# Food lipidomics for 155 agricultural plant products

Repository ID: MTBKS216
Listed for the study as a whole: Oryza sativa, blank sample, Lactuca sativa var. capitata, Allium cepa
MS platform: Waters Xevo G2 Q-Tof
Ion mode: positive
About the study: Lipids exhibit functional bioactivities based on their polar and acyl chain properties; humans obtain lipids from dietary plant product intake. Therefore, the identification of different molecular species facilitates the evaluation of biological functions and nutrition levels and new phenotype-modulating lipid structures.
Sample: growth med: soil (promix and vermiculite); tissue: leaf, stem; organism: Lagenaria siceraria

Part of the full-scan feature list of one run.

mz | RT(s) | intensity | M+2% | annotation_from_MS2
279.160 | 187 | 5.8e3 | - |
209.081 | 187 | 1.8e3 | - |
301.289 | 187 | 1.8e3 | - |
411.784 | 187 | 1.6e3 | - |
585.427 | 189 | 1.0e5 | 10 |
567.418 | 189 | 5.0e4 | 8 |
584.420 | 189 | 3.3e4 | - |
428.372 | 189 | 1.4e4 | - |
181.123 | 189 | 7.0e3 | - |
424.789 | 189 | 2.0e3 | - |
371.315 | 191 | 3.6e3 | - |
784.545 | 194 | 6.2e4 | 13 |
826.593 | 194 | 2.2e4 | 8 |
430.802 | 194 | 6.7e3 | - |
401.780 | 194 | 4.8e3 | - |
410.281 | 194 | 3.0e3 | - |
580.453 | 194 | 2.6e3 | - |
423.304 | 194 | 1.6e3 | - |
592.455 | 196 | 1.8e4 | 11 | C35H62NO6+
575.429 | 196 | 9.5e3 | - |
395.367 | 196 | 5.9e3 | - |
782.500 | 196 | 2.3e3 | - |
790.557 | 198 | 1.6e3 | - |
832.513 | 199 | 2.1e3 | - |
738.505 | 199 | 1.1e4 | 13 |
425.798 | 200 | 3.4e3 | - |
750.500 | 200 | 2.3e3 | - |
338.341 | 201 | 4.2e4 | - |
594.471 | 201 | 3.7e4 | 9 |
577.446 | 201 | 1.9e4 | - |
397.382 | 201 | 1.7e4 | - |
840.548 | 201 | 2.3e3 | - |
404.776 | 201 | 2.2e3 | - |
784.538 | 204 | 1.2e4 | - |
952.596 | 204 | 4.5e3 | - |
755.519 | 204 | 2.7e3 | - |
387.346 | 204 | 2.3e3 | - |
587.439 | 204 | 2.2e3 | - |
788.532 | 206 | 3.1e3 | - |
928.596 | 207 | 6.9e3 | - |
